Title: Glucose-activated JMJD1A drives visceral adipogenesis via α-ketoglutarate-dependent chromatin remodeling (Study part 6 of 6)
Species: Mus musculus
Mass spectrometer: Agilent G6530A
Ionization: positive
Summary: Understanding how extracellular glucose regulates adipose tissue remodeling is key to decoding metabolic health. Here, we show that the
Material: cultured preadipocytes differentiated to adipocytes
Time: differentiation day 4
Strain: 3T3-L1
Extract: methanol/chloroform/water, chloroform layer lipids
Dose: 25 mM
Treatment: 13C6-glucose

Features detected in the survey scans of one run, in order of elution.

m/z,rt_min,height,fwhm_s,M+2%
345.226,5.56,2.9e2,5,-
403.232,5.56,2.4e2,4,-
101.065,5.57,2.3e2,13,-
207.161,5.58,4.5e2,9,-
127.085,5.58,4.5e2,44,-
205.080,5.61,2.3e2,5,-
141.094,5.61,2.2e2,16,-
203.123,5.61,2.2e2,6,-
139.117,5.61,2.1e2,5,-
555.294,5.62,4.1e2,4,-
297.243,5.62,2.4e2,9,-
196.128,5.62,2.2e2,7,-
109.103,5.63,2.8e2,3,-
237.179,5.63,2.8e2,9,-
130.086,5.64,5.0e2,9,-
139.122,5.64,2.3e2,6,-
387.277,5.66,5.4e2,14,-
269.214,5.66,5.2e2,24,-
261.148,5.66,3.2e2,7,-
308.293,5.66,2.6e2,23,-
187.128,5.68,4.0e2,8,-
125.071,5.68,2.9e2,7,-
205.085,5.68,2.2e2,8,-
807.996,5.69,6.1e2,22,-
172.147,5.71,5.9e2,44,-
365.358,5.71,3.9e2,40,-
367.238,5.72,6.3e2,5,-
311.309,5.72,4.0e2,4,-
406.217,5.72,3.0e2,41,-
472.437,5.72,2.2e2,11,-
122.091,5.73,2.6e2,7,-
388.272,5.73,2.2e2,15,-
331.218,5.74,2.3e2,3,-
415.312,5.75,3.4e2,8,-
164.080,5.75,2.5e2,5,-
313.327,5.75,2.4e2,4,-
133.087,5.76,3.8e2,23,-
344.227,5.76,2.4e2,5,-
225.130,5.77,3.6e2,9,-
362.340,5.77,2.6e2,27,-
163.136,5.78,2.5e2,14,-
117.094,5.78,2.4e2,10,-
336.322,5.78,2.2e2,9,-
109.101,5.79,3.6e2,9,-
514.378,5.79,3.5e2,7,-
417.334,5.79,3.5e2,7,-
207.158,5.79,3.4e2,8,-
283.261,5.79,2.9e2,22,-
125.098,5.79,2.3e2,14,-
581.306,5.81,5.1e2,5,-
311.312,5.81,3.4e2,6,-
105.067,5.81,3.1e2,8,-
339.287,5.81,3.1e2,5,-
134.077,5.81,2.6e2,19,-
209.197,5.82,3.0e2,7,-
470.856,5.82,2.2e2,5,-
373.259,5.83,3.2e2,29,-
168.121,5.83,2.5e2,9,-
188.133,5.83,2.4e2,7,-
155.106,5.83,2.3e2,6,-
280.164,5.84,4.6e2,12,-
241.219,5.84,2.9e2,7,-
366.372,5.85,5.0e2,42,-
237.183,5.85,3.3e2,12,-
139.117,5.85,2.7e2,5,-
253.211,5.85,2.6e2,8,-
358.241,5.87,5.5e2,11,-
580.412,5.87,2.6e2,9,-
359.246,5.87,2.4e2,5,-
101.069,5.87,2.2e2,9,-
112.075,5.88,4.2e2,17,-
311.310,5.88,3.5e2,20,-
536.897,5.88,3.0e2,7,-
369.123,5.89,6.1e2,6,-
239.147,5.89,2.4e2,12,-
183.094,5.89,2.2e2,10,-
219.175,5.90,3.3e2,15,-
226.200,5.90,2.6e2,20,-
506.466,5.90,2.3e2,9,-
374.253,5.90,2.2e2,5,-
101.064,5.92,3.0e2,6,-
185.118,5.93,2.7e2,6,-
225.132,5.94,4.3e2,13,-
187.132,5.94,3.8e2,8,-
297.082,5.94,3.0e2,6,-
558.402,5.95,5.3e2,13,-
223.060,5.95,2.4e2,9,-
114.109,5.95,2.3e2,7,-
187.128,5.96,5.6e2,30,-
255.232,5.96,4.8e2,10,-
248.164,5.96,3.2e2,19,-
536.389,5.97,7.6e2,9,-
281.245,5.97,3.1e2,17,-
261.146,5.97,2.3e2,5,-
420.230,5.98,3.1e2,12,-
301.225,5.98,2.6e2,6,-
365.361,5.99,4.2e2,15,-
207.158,5.99,3.2e2,5,-
163.134,5.99,2.9e2,21,-
111.090,6.00,5.0e2,25,-
311.315,6.00,3.2e2,5,-
153.095,6.00,2.6e2,5,-
185.154,6.00,2.3e2,14,-
105.068,6.02,3.1e2,9,-
508.336,6.03,3.6e2,5,-
492.866,6.04,7.8e2,12,-
478.302,6.04,2.6e2,6,-
134.080,6.04,2.3e2,4,-
287.149,6.04,2.3e2,8,-
209.200,6.04,2.2e2,3,-
447.269,6.05,7.7e2,5,-
406.235,6.05,5.4e2,3,-
478.297,6.05,4.2e2,5,-
316.280,6.05,3.4e2,5,-
462.312,6.05,2.8e2,6,-
270.138,6.05,2.7e2,7,-
796.570,6.05,2.5e2,7,-
827.435,6.05,2.5e2,3,-
249.205,6.05,2.4e2,8,-
343.209,6.05,2.4e2,5,-
558.911,6.05,2.2e2,5,-
441.186,6.06,7.2e2,5,-
214.081,6.06,4.0e2,4,-
392.286,6.06,3.8e2,50,-
922.660,6.06,2.3e2,11,-
214.253,6.07,6.8e2,10,-
127.081,6.07,2.6e2,3,-
316.284,6.07,2.6e2,7,-
135.102,6.08,5.8e2,283,-
878.637,6.08,3.2e2,7,-
183.090,6.08,2.3e2,5,-
283.260,6.09,3.4e2,5,-
107.071,6.10,3.0e2,29,-
219.177,6.10,2.9e2,10,-
153.091,6.10,2.3e2,18,-
514.377,6.11,6.6e2,7,-
228.229,6.11,5.0e2,9,-
426.322,6.11,4.1e2,12,-
924.010,6.11,2.9e2,89,-
127.111,6.11,2.8e2,17,-
834.610,6.11,2.8e2,7,-
343.154,6.13,3.1e2,9,-
226.199,6.13,2.6e2,9,-
280.164,6.14,3.9e2,10,-
253.213,6.14,2.9e2,9,-
188.133,6.14,2.6e2,17,-
145.100,6.14,2.5e2,9,-
244.209,6.15,6.6e2,5,-
227.200,6.15,3.5e2,10,-
123.053,6.15,2.8e2,5,-
272.259,6.15,2.7e2,8,-
142.122,6.16,2.6e2,22,-
367.373,6.16,2.4e2,17,-
283.263,6.17,3.5e2,13,-
854.058,6.17,2.5e2,4,-
115.078,6.17,2.4e2,11,-
127.083,6.18,3.7e2,16,-
207.159,6.18,3.2e2,8,-
419.316,6.18,2.6e2,13,-
508.337,6.19,4.0e2,7,-
237.179,6.19,2.7e2,8,-
373.258,6.20,3.1e2,23,-
281.246,6.20,2.8e2,6,-
269.244,6.21,3.0e2,12,-
448.336,6.23,8.0e2,8,-
287.223,6.23,5.0e2,9,-
269.214,6.23,4.6e2,24,-
400.338,6.23,3.2e2,6,-
122.097,6.23,2.2e2,7,-
470.854,6.24,5.5e2,5,-
207.163,6.24,3.3e2,19,-
183.091,6.24,2.6e2,20,-
110.061,6.24,2.3e2,19,-
209.198,6.25,2.2e2,15,-
187.131,6.26,4.6e2,11,-
448.289,6.26,4.4e2,22,-
148.095,6.26,2.9e2,9,-
466.292,6.27,2.4e2,5,-
272.259,6.28,2.7e2,3,-
143.114,6.28,2.1e2,21,-
304.245,6.29,2.7e2,7,-
261.148,6.29,2.2e2,6,-
241.213,6.30,3.5e2,14,-
296.242,6.30,3.1e2,9,-
790.587,6.30,2.7e2,5,-
259.152,6.30,2.2e2,13,-
163.136,6.31,2.5e2,13,-
228.231,6.32,6.4e2,11,-
111.090,6.32,4.5e2,36,-
308.294,6.34,2.6e2,22,-
109.075,6.35,3.8e2,9,-
583.327,6.35,3.4e2,7,-
746.560,6.36,2.3e2,7,-
311.304,6.37,5.0e2,5,-
583.317,6.37,4.7e2,7,-
305.247,6.37,4.0e2,5,-
237.184,6.37,3.6e2,5,-
207.162,6.37,3.0e2,13,-
478.325,6.37,2.6e2,5,-
521.336,6.37,2.4e2,3,-
171.102,6.37,2.4e2,6,-
219.175,6.37,2.3e2,34,-
125.099,6.37,2.2e2,17,-
518.320,6.38,7.1e2,7,-
225.133,6.38,4.2e2,27,-
534.293,6.38,3.5e2,7,-
991.668,6.38,3.3e2,4,-
253.215,6.38,3.1e2,7,-
127.111,6.39,5.0e2,5,-
248.164,6.39,3.2e2,9,-
282.276,6.39,2.8e2,11,-
295.172,6.39,2.3e2,5,-
526.306,6.40,2.7e2,7,-
111.046,6.40,2.4e2,7,-
300.290,6.41,4.9e2,10,-
470.345,6.41,2.5e2,6,-
366.373,6.42,4.7e2,13,-
273.092,6.42,3.5e2,6,-
296.246,6.42,2.7e2,5,-
405.240,6.42,2.4e2,5,-
424.282,6.42,2.2e2,5,-
172.147,6.44,6.5e2,66,-
174.126,6.44,6.0e2,20,-
269.101,6.44,3.7e2,5,-
424.363,6.44,2.5e2,7,-
273.099,6.45,3.2e2,7,-
134.080,6.45,2.5e2,7,-
388.267,6.45,2.1e2,7,-
436.338,6.46,3.6e2,51,-
102.092,6.46,3.4e2,19,-
658.509,6.46,3.0e2,4,-
139.118,6.46,2.2e2,11,-
298.271,6.47,4.3e2,9,-
237.178,6.47,3.9e2,15,-
226.199,6.47,3.1e2,14,-
436.280,6.47,2.6e2,9,-
155.108,6.48,3.4e2,17,-
406.217,6.48,3.4e2,31,-
283.264,6.48,3.0e2,14,-
907.574,6.48,2.6e2,4,-
305.248,6.49,4.2e2,7,-
476.276,6.49,3.9e2,9,-
380.339,6.49,2.4e2,7,-
280.160,6.50,4.2e2,17,-
225.129,6.50,4.0e2,7,-
296.241,6.50,3.9e2,7,-
148.099,6.50,2.4e2,6,-
188.131,6.50,2.2e2,7,-
614.481,6.51,4.1e2,5,-
228.271,6.51,3.2e2,9,-
269.244,6.51,2.9e2,5,-
854.061,6.51,2.4e2,42,-
185.082,6.51,2.2e2,10,-
141.094,6.51,2.2e2,12,-
524.354,6.52,3.0e2,3,-
312.326,6.53,7.4e2,78,-
343.154,6.53,2.5e2,60,-
570.455,6.55,4.2e2,5,-
168.036,6.55,4.0e2,18,-
185.116,6.55,3.2e2,3,-
330.164,6.55,3.0e2,3,-
153.091,6.55,2.5e2,11,-
302.303,6.55,2.2e2,9,-
269.220,6.56,4.2e2,9,-
207.158,6.56,3.4e2,3,-
477.359,6.56,2.9e2,3,-
272.257,6.56,2.4e2,24,-
336.316,6.57,3.1e2,13,-
117.098,6.57,2.3e2,6,-
319.283,6.57,2.2e2,6,-
924.005,6.57,2.2e2,7,-
213.074,6.58,4.6e2,6,-
388.271,6.58,3.1e2,8,-
362.341,6.58,3.0e2,12,-
319.279,6.58,2.9e2,5,-
340.391,6.58,2.8e2,4,-
270.139,6.58,2.6e2,4,-
289.276,6.58,2.5e2,5,-
284.294,6.59,6.5e2,98,-
346.274,6.59,5.3e2,5,-
365.357,6.59,3.9e2,30,-
127.084,6.59,3.3e2,9,-
209.200,6.59,2.5e2,9,-
308.292,6.59,2.4e2,7,-
320.279,6.59,2.4e2,4,-
526.431,6.60,5.6e2,5,-
402.354,6.60,4.9e2,6,-
130.085,6.60,4.8e2,9,-
241.217,6.60,3.8e2,8,-
344.221,6.60,3.8e2,4,-
115.078,6.60,3.1e2,11,-
283.260,6.60,3.0e2,7,-
134.077,6.60,2.9e2,7,-
114.093,6.60,2.8e2,8,-
211.204,6.60,2.2e2,4,-
261.149,6.61,3.1e2,9,-
253.211,6.61,3.0e2,5,-
203.124,6.61,2.3e2,4,-
112.075,6.62,3.3e2,9,-
436.346,6.62,3.2e2,13,-
275.257,6.63,8.1e2,7,-
413.267,6.63,2.9e2,52,-
226.196,6.63,2.8e2,7,-
105.034,6.63,2.4e2,4,-
164.079,6.63,2.2e2,15,-
101.108,6.65,6.4e2,25,-
187.131,6.65,5.3e2,27,-
321.206,6.65,5.2e2,5,-
107.070,6.65,4.2e2,9,-
188.126,6.65,2.8e2,5,-
226.198,6.65,2.6e2,11,-
373.259,6.65,2.5e2,9,-
510.352,6.66,5.1e2,7,-
366.372,6.66,4.5e2,9,-
168.123,6.66,2.9e2,33,-
269.247,6.66,2.8e2,10,-
122.096,6.66,2.8e2,7,-
311.314,6.67,4.3e2,7,-
344.258,6.67,4.2e2,9,-
101.063,6.68,2.8e2,5,-
231.232,6.68,2.3e2,4,-
237.182,6.69,3.3e2,14,-
101.069,6.69,2.8e2,5,-
446.327,6.70,5.3e2,6,-
269.214,6.70,4.8e2,24,-
185.115,6.70,3.4e2,5,-
145.100,6.70,2.4e2,7,-
185.119,6.71,2.8e2,5,-
223.067,6.71,2.6e2,5,-
336.322,6.71,2.4e2,9,-
312.261,6.71,2.2e2,10,-
203.124,6.71,2.2e2,9,-
481.338,6.72,5.9e2,4,-
102.128,6.72,3.2e2,8,-
365.356,6.72,3.1e2,6,-
438.380,6.73,5.7e2,5,-
448.286,6.73,3.7e2,16,-
283.263,6.73,3.6e2,13,-
241.214,6.73,3.2e2,13,-
693.989,6.73,2.9e2,8,-
163.134,6.75,3.6e2,15,-
222.110,6.75,2.2e2,7,-
406.216,6.76,2.9e2,7,-
207.157,6.77,4.2e2,11,-
389.270,6.77,2.4e2,4,-
388.268,6.77,2.4e2,13,-
280.164,6.78,4.3e2,10,-
401.288,6.78,3.8e2,17,-
130.053,6.78,2.6e2,5,-
107.074,6.78,2.4e2,7,-
223.094,6.78,2.1e2,5,-
207.161,6.79,2.9e2,5,-
288.288,6.79,2.7e2,33,-
226.195,6.79,2.4e2,5,-
373.293,6.80,4.7e2,5,-
365.361,6.80,3.5e2,13,-
371.295,6.80,3.2e2,5,-
351.249,6.80,3.2e2,7,-
352.316,6.80,3.1e2,8,-
183.088,6.80,2.8e2,15,-
373.258,6.80,2.6e2,4,-
313.331,6.80,2.4e2,4,-
556.396,6.81,4.1e2,7,-
101.066,6.81,3.0e2,6,-
371.300,6.81,2.7e2,13,-
469.313,6.82,3.2e2,7,-
875.584,6.82,2.1e2,4,-
460.275,6.83,3.0e2,5,-
133.087,6.83,2.8e2,31,-
308.294,6.84,2.8e2,27,-
514.347,6.86,7.1e2,5,-
506.358,6.86,5.4e2,9,-
280.160,6.86,4.2e2,15,-
396.352,6.86,4.1e2,57,-
209.201,6.86,2.4e2,8,-
514.351,6.87,6.7e2,7,-
125.070,6.87,3.6e2,31,-
269.245,6.87,3.6e2,9,-
161.059,6.87,3.1e2,4,-
205.079,6.87,2.6e2,7,-
127.081,6.88,4.2e2,5,-
179.071,6.88,4.2e2,7,-
296.243,6.88,3.7e2,16,-
350.326,6.88,3.4e2,7,-
508.374,6.89,4.2e2,9,-
436.340,6.89,4.1e2,18,-
207.161,6.89,3.8e2,19,-
127.083,6.89,3.7e2,38,-
101.069,6.89,2.9e2,13,-
584.472,6.90,4.6e2,5,-
109.101,6.90,3.4e2,40,-
143.111,6.90,2.3e2,9,-
261.150,6.90,2.3e2,4,-
344.314,6.91,4.2e2,5,-
172.146,6.92,6.0e2,53,-
339.341,6.92,3.8e2,5,-
333.297,6.93,2.6e2,7,-
172.097,6.93,2.4e2,5,-
117.093,6.93,2.2e2,7,-
420.321,6.94,3.0e2,9,-
